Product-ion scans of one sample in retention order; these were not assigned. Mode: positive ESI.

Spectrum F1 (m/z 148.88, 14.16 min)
M/Z,intensity
72.96,10
85.72,27
99.91,14
104.80,11
116.48,31
119.77,14
121.63,13
130.62,107
131.91,8
134.46,42
148.85,1000

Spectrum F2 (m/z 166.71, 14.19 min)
M/Z,intensity
107.11,17
119.81,268
120.95,171
138.90,58
148.56,574
149.65,156
162.88,20
165.11,46
166.82,1000

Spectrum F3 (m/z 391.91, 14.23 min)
M/Z,intensity
112.52,60
148.87,816
166.68,332
259.51,84
260.42,484
278.64,1000
279.79,42

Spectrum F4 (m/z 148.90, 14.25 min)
M/Z,intensity
72.68,11
85.71,22
90.48,20
104.79,32
106.78,16
116.56,24
120.82,15
122.62,10
128.39,11
130.61,104
131.76,34
134.62,24
148.80,1000

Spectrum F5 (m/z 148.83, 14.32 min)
M/Z,intensity
78.91,10
85.45,10
105.08,16
116.15,7
120.76,30
121.75,21
129.78,18
130.49,63
131.91,16
132.85,10
134.51,22
148.86,1000

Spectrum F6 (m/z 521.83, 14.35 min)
M/Z,intensity
296.91,21
297.56,32
298.56,22
299.33,25
300.34,27
333.54,71
351.20,63
365.08,22
376.94,22
381.33,26
390.75,20
394.82,73
395.59,411
408.79,38
409.64,1000
419.16,31
477.11,22
504.70,32
521.78,115

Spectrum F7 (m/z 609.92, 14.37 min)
M/Z,intensity
238.54,34
266.59,30
284.52,97
298.35,90
354.74,1000
370.57,102
372.14,72
386.40,41
576.70,40
592.49,35
609.60,206

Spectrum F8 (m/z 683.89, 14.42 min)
M/Z,intensity
284.73,32
294.86,23
298.37,70
354.67,149
357.78,44
358.41,162
372.59,23
428.72,1000
444.81,21
446.34,26
683.94,108

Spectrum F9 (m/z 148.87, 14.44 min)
M/Z,intensity
72.88,17
80.45,12
85.69,25
86.94,8
105.07,9
106.67,39
114.90,15
116.48,34
119.65,25
120.71,19
121.78,10
123.91,12
130.64,47
134.38,12
138.67,20
147.13,5
148.84,1000

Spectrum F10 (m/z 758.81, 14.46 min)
M/Z,intensity
266.79,56
280.89,140
282.57,63
297.29,37
298.39,999
299.53,170
312.32,22
344.38,31
354.73,76
357.71,36
358.48,225
359.43,46
414.65,35
428.75,466
429.77,99
444.96,21
500.97,23
502.71,1000
503.75,170
740.51,61

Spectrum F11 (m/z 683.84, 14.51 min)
M/Z,intensity
283.01,26
297.57,25
342.48,21
354.70,122
356.59,25
357.66,74
358.43,367
370.67,21
372.41,25
417.97,21
427.59,29
428.71,1000
650.21,23
683.99,55

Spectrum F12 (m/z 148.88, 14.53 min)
M/Z,intensity
85.74,39
100.68,26
101.73,11
104.82,12
106.54,13
112.47,13
116.65,19
120.33,13
121.70,10
129.95,12
130.69,61
132.13,23
134.55,54
148.83,1000

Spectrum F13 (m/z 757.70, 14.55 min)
M/Z,intensity
266.74,59
280.85,44
282.62,71
284.76,29
298.38,1000
312.37,49
324.94,25
342.23,23
354.76,58
357.76,33
358.45,212
414.80,96
428.72,373
502.66,549
518.65,23
658.50,26

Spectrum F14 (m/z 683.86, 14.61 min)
M/Z,intensity
238.52,33
284.45,34
298.47,41
342.30,33
354.73,104
358.39,336
428.73,1000
460.61,20
488.67,30
683.76,26

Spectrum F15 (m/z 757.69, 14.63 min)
M/Z,intensity
266.70,98
268.75,82
280.93,56
282.27,89
284.43,44
297.06,37
297.73,138
298.46,1000
312.13,29
324.79,39
342.21,67
344.43,39
354.65,56
356.48,32
358.31,305
414.68,123
428.78,432
502.67,686
518.85,32
535.73,23
740.60,29
757.93,20

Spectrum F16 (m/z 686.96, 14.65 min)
M/Z,intensity
354.80,54
355.92,40
356.83,92
357.95,40
358.55,101
359.45,131
360.41,146
428.80,372
429.78,488
430.76,1000
431.76,311
446.70,45
448.47,23
668.52,47
686.89,60

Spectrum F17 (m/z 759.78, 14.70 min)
M/Z,intensity
266.71,64
267.84,35
280.84,75
282.13,83
283.65,31
284.74,34
295.94,34
297.53,88
298.49,984
299.52,461
300.45,103
312.31,40
354.79,89
355.61,46
358.49,248
359.53,131
360.78,26
428.73,267
429.71,273
430.80,84
502.71,411
503.71,1000
504.79,121
519.13,26
535.80,31
725.58,39
741.52,103
760.05,42

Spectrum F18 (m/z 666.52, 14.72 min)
M/Z,intensity
325.54,318
477.83,322
539.23,290
543.67,290
553.42,248
565.48,161
577.05,106
595.42,1000
636.05,429
657.16,595

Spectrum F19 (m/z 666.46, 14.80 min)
M/Z,intensity
299.95,1000
496.00,337
503.49,447
515.92,250
519.04,455
552.72,475
563.69,351
573.09,317
581.68,139
610.21,112
639.05,103
650.66,195

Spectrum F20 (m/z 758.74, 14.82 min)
M/Z,intensity
248.86,22
266.68,58
280.96,77
281.83,35
282.61,31
284.71,61
297.69,147
298.49,811
299.45,135
312.63,52
354.67,76
358.36,212
359.19,29
414.61,32
428.78,456
429.74,88
502.70,1000
503.66,95
740.59,78
757.15,28

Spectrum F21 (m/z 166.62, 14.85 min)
M/Z,intensity
93.11,22
104.81,140
106.91,22
119.91,899
120.94,285
121.97,53
124.76,58
138.76,148
147.37,125
148.70,856
149.63,108
164.67,83
166.81,1000

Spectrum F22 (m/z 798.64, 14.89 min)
M/Z,intensity
516.90,154
541.74,280
589.64,686
604.63,412
632.52,1000
642.17,739
697.36,196
699.31,635
707.13,47
735.36,290
737.85,640
798.62,281

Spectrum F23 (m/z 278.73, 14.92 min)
M/Z,intensity
134.78,48
146.60,75
148.68,783
152.33,157
166.62,562
178.51,51
191.62,126
194.18,98
204.48,1000
206.89,43
214.27,70
220.90,44
231.62,47
232.42,53
233.55,39
245.56,29
248.75,40
249.64,102
260.77,378
261.90,22
262.79,54
278.85,363

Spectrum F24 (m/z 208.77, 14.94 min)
M/Z,intensity
74.37,24
102.76,20
108.93,11
111.91,7
134.76,22
144.89,19
154.49,12
161.68,32
162.56,30
168.33,16
172.70,16
175.53,13
180.85,117
190.00,67
190.71,170
193.73,31
196.66,11
208.82,1000

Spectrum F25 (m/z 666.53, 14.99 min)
M/Z,intensity
264.35,197
396.60,151
579.66,1000
600.46,291
607.80,788

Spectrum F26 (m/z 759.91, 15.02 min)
M/Z,intensity
266.80,100
280.87,164
282.02,83
282.86,74
283.74,39
284.65,33
296.86,35
298.46,1000
299.53,507
300.51,207
312.50,35
313.46,63
354.72,51
355.69,34
358.36,175
359.39,121
360.52,108
414.78,68
416.44,36
428.81,377
429.73,332
430.72,96
444.56,29
502.76,510
503.68,720
504.67,280
741.59,144
750.00,34

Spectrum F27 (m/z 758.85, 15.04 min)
M/Z,intensity
238.95,31
248.77,33
265.03,22
266.66,51
267.67,21
280.91,99
282.64,36
284.65,31
297.17,43
297.84,51
298.49,1000
299.52,141
326.14,23
354.75,89
358.45,149
359.54,74
372.63,28
414.81,56
428.71,306
429.71,107
444.73,50
446.09,23
460.42,39
502.62,896
503.67,242
740.63,94

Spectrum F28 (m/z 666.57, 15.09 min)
M/Z,intensity
400.66,313
438.42,305
524.41,117
526.19,132
539.51,146
552.27,113
554.02,34
557.92,438
568.75,169
621.86,80
623.73,1000
649.22,215
666.28,945

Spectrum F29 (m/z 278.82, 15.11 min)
M/Z,intensity
100.68,44
130.67,55
135.86,31
144.63,47
148.82,631
166.56,1000
178.53,43
203.92,113
204.58,938
206.82,61
216.82,72
220.83,24
221.64,22
222.98,32
234.93,32
250.35,24
260.77,182
278.99,566

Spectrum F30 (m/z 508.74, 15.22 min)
M/Z,intensity
282.68,521
283.52,309
334.99,221
336.96,626
338.75,492
352.83,240
380.55,370
381.54,980
382.44,174
391.96,191
395.59,1000
396.57,980
397.78,274
398.79,220
410.32,202
412.06,314
416.82,260
418.82,199
443.98,189
451.28,438
476.02,290
477.28,398
480.92,359
490.20,392
490.91,257
502.12,698
506.91,308
508.86,627

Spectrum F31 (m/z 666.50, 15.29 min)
M/Z,intensity
289.56,64
488.62,172
517.84,162
522.62,127
525.91,80
553.95,34
574.57,311
587.99,59
606.81,137
619.91,368
630.92,239
634.87,38
635.57,153
648.89,139
654.22,237
666.11,1000
666.89,49

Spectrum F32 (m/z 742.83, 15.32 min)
M/Z,intensity
396.57,355
596.33,280
614.62,85
671.46,153
687.41,1000
706.29,533
710.03,702
742.68,328

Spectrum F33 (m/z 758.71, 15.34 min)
M/Z,intensity
266.72,35
268.90,25
280.97,64
282.61,63
284.59,32
297.56,41
298.46,1000
299.57,80
300.57,24
340.91,26
354.74,57
356.72,23
358.37,186
414.60,41
415.63,34
428.70,476
429.80,40
502.04,32
502.68,785
503.69,110
724.45,33
740.65,93

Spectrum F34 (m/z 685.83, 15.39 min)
M/Z,intensity
224.76,22
298.31,43
354.80,112
355.77,94
356.63,52
358.35,164
359.52,97
360.46,100
370.62,62
427.99,23
428.80,824
429.78,1000
430.76,369
445.09,46
445.90,38
651.62,21
667.55,59
685.79,29

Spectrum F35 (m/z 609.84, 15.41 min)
M/Z,intensity
238.36,48
284.64,118
298.21,76
354.75,1000
370.66,86
372.43,36
576.77,27
609.66,112

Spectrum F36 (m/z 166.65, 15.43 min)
M/Z,intensity
83.76,43
104.92,26
119.76,346
120.80,84
138.67,119
140.07,14
147.51,43
148.74,377
149.88,12
166.81,1000

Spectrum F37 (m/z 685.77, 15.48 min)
M/Z,intensity
284.77,44
286.36,35
298.46,41
354.74,104
355.83,76
356.83,49
358.27,166
358.91,20
359.54,94
360.50,66
428.79,733
429.80,1000
430.77,311
445.67,43
448.34,23
651.73,42
684.11,31
686.02,26

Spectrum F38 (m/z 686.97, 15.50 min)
M/Z,intensity
354.85,75
355.82,50
356.78,56
358.46,85
359.65,71
360.56,162
428.76,360
429.83,405
430.80,1000
431.82,262
446.69,52
461.24,30
652.61,31
668.52,45
685.20,136
686.95,57

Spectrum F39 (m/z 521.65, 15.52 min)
M/Z,intensity
221.60,42
238.91,68
239.79,24
282.90,23
287.81,24
297.57,95
298.55,28
300.57,35
301.65,32
333.47,89
337.04,21
350.21,42
351.25,141
365.48,23
381.48,39
394.72,52
395.50,653
409.02,71
409.66,1000
468.93,23
489.00,30
503.00,20
504.72,30
512.12,20
521.92,59

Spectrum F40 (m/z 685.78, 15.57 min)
M/Z,intensity
284.62,43
354.79,59
355.79,55
358.33,135
359.49,74
360.45,80
371.72,27
428.77,453
429.78,1000
430.77,218
445.86,39
667.59,34
684.12,25
685.75,28

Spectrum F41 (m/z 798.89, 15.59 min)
M/Z,intensity
394.72,194
442.70,630
511.16,478
516.67,405
554.84,184
574.22,491
576.62,80
589.78,112
590.76,147
636.89,165
653.76,348
657.21,318
722.89,139
737.66,1000
739.11,395
740.54,257
752.67,319
783.89,530

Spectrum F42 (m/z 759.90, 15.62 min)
M/Z,intensity
266.97,85
267.83,49
268.81,46
280.86,111
281.94,115
282.79,35
283.69,31
297.53,97
298.50,1000
299.58,461
300.51,264
312.68,31
313.47,34
354.83,80
355.75,42
358.47,152
359.50,190
360.60,59
415.72,49
428.75,279
429.79,415
430.72,136
502.78,537
503.78,802
504.76,238
519.57,31
741.48,101
758.05,33

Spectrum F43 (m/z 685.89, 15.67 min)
M/Z,intensity
284.72,36
354.83,101
355.80,91
356.79,31
358.48,263
359.73,144
360.65,114
428.81,691
429.81,1000
430.79,489
445.72,46
461.35,23
651.40,23
667.55,71
683.91,29
685.84,58

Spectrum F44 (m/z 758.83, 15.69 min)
M/Z,intensity
264.86,51
266.63,67
267.87,44
280.92,136
282.34,58
296.47,22
298.43,1000
299.54,80
354.84,59
358.53,143
359.57,68
372.09,20
414.72,43
428.70,429
429.73,42
446.86,27
502.69,900
503.65,163
535.01,27
641.16,23
645.34,28
740.63,66

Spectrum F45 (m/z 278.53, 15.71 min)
M/Z,intensity
104.56,131
115.78,85
122.80,139
148.83,233
164.55,30
166.60,402
169.10,29
182.61,55
186.75,65
195.89,89
204.42,521
220.99,143
231.58,32
232.85,80
234.11,24
235.89,68
241.34,73
242.60,82
245.54,54
249.17,92
250.09,126
253.35,199
259.82,184
260.77,1000
261.62,83
262.67,30
263.57,69
278.84,523

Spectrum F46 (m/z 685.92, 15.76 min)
M/Z,intensity
284.87,27
354.78,100
355.81,118
356.61,55
357.83,43
358.60,146
359.50,105
360.58,48
428.81,621
429.81,1000
430.76,510
445.08,32
446.43,27
462.47,25
667.64,23
685.96,46

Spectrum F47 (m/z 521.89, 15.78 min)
M/Z,intensity
283.38,26
297.59,42
298.71,29
300.73,22
333.50,48
351.09,110
394.90,135
395.61,333
401.22,22
409.64,1000
521.64,161

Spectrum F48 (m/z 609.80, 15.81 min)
M/Z,intensity
237.33,21
238.35,45
284.65,84
297.65,26
298.62,117
354.76,1000
370.59,39
372.53,50
386.06,22
386.75,26
576.62,37
609.83,128

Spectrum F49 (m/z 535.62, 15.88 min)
M/Z,intensity
238.33,95
280.78,228
283.22,86
296.24,107
298.41,705
311.58,189
339.60,217
347.52,188
348.40,185
365.30,237
377.56,70
395.29,404
409.35,909
422.88,457
423.68,1000
432.85,106
435.56,247
452.72,164
457.68,69
465.31,104
489.64,104
490.83,98
502.74,449
517.52,117
518.68,682
520.61,233
529.73,87
535.74,174

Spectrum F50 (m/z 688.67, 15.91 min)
M/Z,intensity
268.60,94
296.64,59
314.98,35
344.04,55
354.84,63
356.69,69
358.54,165
360.46,191
361.45,66
362.56,51
372.85,47
428.86,140
429.82,169
430.75,839
431.70,428
432.72,1000
433.41,35
445.66,49
447.51,30
449.88,42
595.65,41
606.94,62
643.77,108
650.03,43
660.75,44
669.78,36
687.03,53
689.02,108

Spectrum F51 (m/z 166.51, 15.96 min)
M/Z,intensity
104.86,42
106.91,17
110.49,44
119.77,598
120.85,173
137.14,29
138.48,48
147.93,16
148.61,372
149.69,122
166.82,1000

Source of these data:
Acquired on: LCQ Advantage
Run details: treatment: taurolithocholic acid (TLCA); run type: medium control
Study: Biofilm inhibitor taurolithocholic acid alters colony morphology, specialized metabolism, and virulence of Pseudomonas aeruginosa
